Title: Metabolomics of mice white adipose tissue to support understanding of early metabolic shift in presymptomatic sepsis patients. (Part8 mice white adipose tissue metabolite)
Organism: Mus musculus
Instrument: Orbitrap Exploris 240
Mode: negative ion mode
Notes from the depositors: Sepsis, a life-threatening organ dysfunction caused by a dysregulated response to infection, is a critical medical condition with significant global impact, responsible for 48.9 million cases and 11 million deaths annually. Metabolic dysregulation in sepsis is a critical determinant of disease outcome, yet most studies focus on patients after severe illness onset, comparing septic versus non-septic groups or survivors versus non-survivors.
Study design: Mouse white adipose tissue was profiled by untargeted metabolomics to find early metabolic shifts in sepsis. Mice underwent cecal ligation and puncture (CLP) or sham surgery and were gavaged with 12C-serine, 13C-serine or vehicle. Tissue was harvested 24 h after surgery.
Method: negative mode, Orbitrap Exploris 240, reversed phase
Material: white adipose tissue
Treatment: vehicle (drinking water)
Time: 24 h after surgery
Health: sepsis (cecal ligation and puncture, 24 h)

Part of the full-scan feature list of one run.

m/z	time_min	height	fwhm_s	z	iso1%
402.867	9.37	4.9e4	193	-	-
257.920	9.37	4.7e4	18	-	-
539.825	9.37	3.1e4	6	-	-
294.880	9.38	3.9e4	33	-	-
426.829	9.38	3.8e4	21	-	-
394.818	9.38	3.5e4	28	-	-
327.906	9.39	4.3e4	12	-	-
263.866	9.39	3.5e4	17	-	-
518.831	9.39	3.2e4	19	-	-
216.870	9.39	3.2e4	7	-	-
568.268	9.41	6.1e4	3	-	-
179.903	9.42	3.1e4	7	-	-
306.908	9.42	3.1e4	7	-	-
502.224	9.43	8.6e4	9	-	-
361.167	9.43	7.6e4	5	-	-
378.157	9.43	6.9e4	3	-	-
429.154	9.43	5.5e4	3	-	-
342.854	9.43	4.0e4	20	-	-
338.874	9.43	3.9e4	38	-	-
556.817	9.43	3.9e4	43	-	-
121.923	9.43	3.5e4	14	-	-
248.922	9.43	3.3e4	22	-	-
515.201	9.44	4.7e4	10	-	-
690.749	9.44	4.0e4	45	-	-
784.056	9.44	3.3e4	9	-	-
141.868	9.44	3.3e4	22	-	-
492.195	9.45	1.7e5	10	1	28
505.173	9.45	7.6e4	9	-	-
794.085	9.45	6.4e4	5	-	-
171.879	9.45	5.4e4	248	-	-
519.778	9.45	3.8e4	40	-	-
147.942	9.45	3.8e4	35	-	-
171.947	9.45	3.6e4	22	-	-
457.297	9.45	3.5e4	7	-	-
488.779	9.45	3.4e4	23	-	-
545.272	9.45	3.2e4	6	-	-
471.115	9.46	1.4e5	6	-	-
410.162	9.46	1.2e5	5	-	-
461.160	9.46	1.2e5	7	-	-
539.102	9.46	1.1e5	8	-	-
607.090	9.46	7.3e4	6	-	-
675.078	9.46	6.1e4	7	-	-
529.147	9.46	6.0e4	6	-	-
673.743	9.46	4.0e4	7	-	-
228.897	9.46	3.5e4	11	-	-
355.849	9.46	3.1e4	17	-	-
349.867	9.47	5.9e4	6	-	-
266.896	9.47	3.9e4	72	-	-
564.197	9.47	3.8e4	10	-	-
141.936	9.47	3.7e4	8	-	-
397.139	9.47	3.3e4	6	-	-
223.951	9.47	3.3e4	16	-	-
666.060	9.48	5.5e4	3	-	-
384.874	9.48	4.4e4	14	-	-
538.801	9.48	3.5e4	13	-	-
573.332	9.49	1.6e5	5	1	34
214.926	9.49	3.3e4	8	-	-
262.858	9.49	3.3e4	7	-	-
557.813	9.49	3.3e4	6	-	-
102.933	9.50	7.9e4	3	-	-
159.887	9.50	3.8e4	20	-	-
124.891	9.50	3.5e4	7	-	-
174.865	9.50	3.3e4	24	-	-
117.000	9.50	3.1e4	5	-	-
130.984	9.52	4.1e4	14	-	-
203.074	9.52	3.2e4	14	-	-
617.768	9.53	4.1e4	42	-	-
617.358	9.55	1.4e5	4	-	-
102.934	9.55	8.2e4	3	-	-
320.834	9.55	3.4e4	14	-	-
462.878	9.56	8.8e4	39	-	-
591.987	9.56	4.8e4	5	-	-
556.720	9.56	4.0e4	36	-	-
474.193	9.56	3.5e4	18	-	-
178.961	9.56	3.2e4	20	-	-
318.798	9.57	4.5e4	128	-	-
464.803	9.57	4.5e4	66	-	-
517.779	9.57	3.6e4	37	-	-
417.849	9.57	3.3e4	12	-	-
538.826	9.57	3.2e4	8	-	-
126.905	9.57	3.1e4	20	-	-
673.742	9.58	3.5e4	3	-	-
221.842	9.58	3.3e4	10	-	-
488.808	9.58	3.2e4	16	-	-
219.951	9.59	1.0e5	13	-	-
200.859	9.59	8.2e4	4	-	-
661.384	9.59	5.8e4	3	-	-
165.844	9.59	4.4e4	69	-	-
248.922	9.59	4.2e4	6	-	-
271.874	9.59	4.0e4	25	-	-
147.947	9.59	3.7e4	16	-	-
372.900	9.59	3.5e4	8	-	-
257.919	9.60	4.8e4	37	-	-
390.872	9.60	3.6e4	7	-	-
236.920	9.60	3.6e4	6	-	-
306.908	9.60	3.6e4	9	-	-
330.899	9.60	3.3e4	9	-	-
102.934	9.61	7.4e4	10	-	-
324.908	9.61	4.2e4	80	-	-
216.870	9.61	3.3e4	33	-	-
471.115	9.63	4.9e4	3	-	-
186.934	9.63	3.8e4	43	-	-
705.410	9.63	3.6e4	3	-	-
147.942	9.63	3.2e4	7	-	-
127.942	9.64	3.8e4	9	-	-
274.960	9.64	3.6e4	30	-	-
403.849	9.64	3.2e4	6	-	-
158.893	9.64	3.2e4	27	-	-
126.874	9.65	4.5e4	65	-	-
407.879	9.65	3.7e4	9	-	-
679.705	9.65	3.6e4	24	-	-
348.839	9.65	3.3e4	24	-	-
105.017	9.65	3.1e4	8	-	-
676.797	9.66	8.0e4	73	-	-
89.941	9.66	3.9e4	13	-	-
414.851	9.66	3.5e4	11	-	-
347.841	9.67	3.5e4	11	-	-
218.952	9.67	3.3e4	24	-	-
204.974	9.67	3.2e4	8	-	-
223.901	9.68	1.1e5	53	-	-
100.953	9.68	4.1e4	27	-	-
209.919	9.68	4.1e4	4	-	-
519.779	9.68	4.0e4	8	-	-
766.695	9.68	4.0e4	26	-	-
756.740	9.68	3.9e4	16	-	-
214.880	9.68	3.6e4	16	-	-
219.951	9.69	8.5e4	7	-	-
362.941	9.69	5.6e4	67	-	-
446.088	9.70	6.0e4	3	-	-
556.817	9.70	5.8e4	12	-	-
793.691	9.70	4.3e4	28	-	-
436.060	9.70	4.1e4	4	-	-
191.946	9.71	3.2e4	4	-	-
557.871	9.71	3.1e4	9	-	-
579.812	9.72	3.1e4	9	-	-
306.908	9.73	3.1e4	7	-	-
223.901	9.75	9.3e4	6	-	-
471.327	9.75	6.3e4	4	-	-
346.864	9.75	4.5e4	26	-	-
256.921	9.75	3.6e4	22	-	-
314.848	9.75	3.2e4	9	-	-
240.855	9.75	3.1e4	4	-	-
518.831	9.76	3.4e4	21	-	-
302.874	9.76	3.3e4	28	-	-
606.220	9.77	4.6e4	3	-	-
132.923	9.77	4.2e4	5	-	-
124.891	9.77	3.6e4	28	-	-
171.947	9.77	3.2e4	5	-	-
206.855	9.78	5.1e4	109	-	-
182.902	9.78	3.4e4	24	-	-
541.824	9.79	3.9e4	103	-	-
464.880	9.79	3.1e4	10	-	-
611.717	9.80	3.2e4	18	-	-
582.881	9.80	3.2e4	7	-	-
539.826	9.81	3.5e4	22	-	-
344.864	9.81	3.2e4	6	-	-
319.890	9.82	3.4e4	19	-	-
390.873	9.83	4.6e4	20	-	-
325.906	9.83	4.5e4	26	-	-
327.906	9.83	4.0e4	14	-	-
112.988	9.83	3.9e4	7	-	-
591.762	9.83	3.5e4	3	-	-
530.792	9.86	4.2e4	45	-	-
353.213	9.86	4.1e4	3	-	-
778.711	9.86	3.2e4	21	-	-
219.950	9.87	9.5e4	11	-	-
102.933	9.87	7.6e4	3	-	-
159.887	9.88	3.4e4	7	-	-
260.902	9.88	3.1e4	12	-	-
117.000	9.89	3.6e4	5	-	-
407.879	9.89	3.4e4	7	-	-
860.678	9.89	3.4e4	16	-	-
394.817	9.89	3.4e4	20	-	-
223.901	9.90	1.1e5	7	-	-
538.802	9.90	3.3e4	14	-	-
130.984	9.91	4.3e4	29	-	-
204.897	9.91	4.1e4	5	-	-
678.797	9.91	3.9e4	7	-	-
191.932	9.92	5.9e4	22	-	-
149.004	9.92	4.4e4	45	-	-
104.929	9.92	3.5e4	20	-	-
176.949	9.92	3.3e4	7	-	-
219.951	9.93	8.9e4	5	-	-
127.942	9.93	4.7e4	16	-	-
147.947	9.93	4.5e4	19	-	-
174.926	9.93	4.2e4	43	-	-
312.836	9.93	4.0e4	7	-	-
83.931	9.93	3.3e4	14	-	-
202.929	9.93	3.2e4	14	-	-
181.907	9.93	3.1e4	7	-	-
756.739	9.93	3.1e4	5	-	-
166.994	9.94	3.5e4	8	-	-
462.878	9.95	9.0e4	45	-	-
452.923	9.95	5.8e4	12	-	-
156.895	9.95	5.1e4	138	-	-
288.936	9.95	4.1e4	45	-	-
617.768	9.95	4.1e4	28	-	-
468.816	9.95	3.4e4	7	-	-
612.331	9.97	5.3e4	5	-	-
171.947	9.97	3.5e4	9	-	-
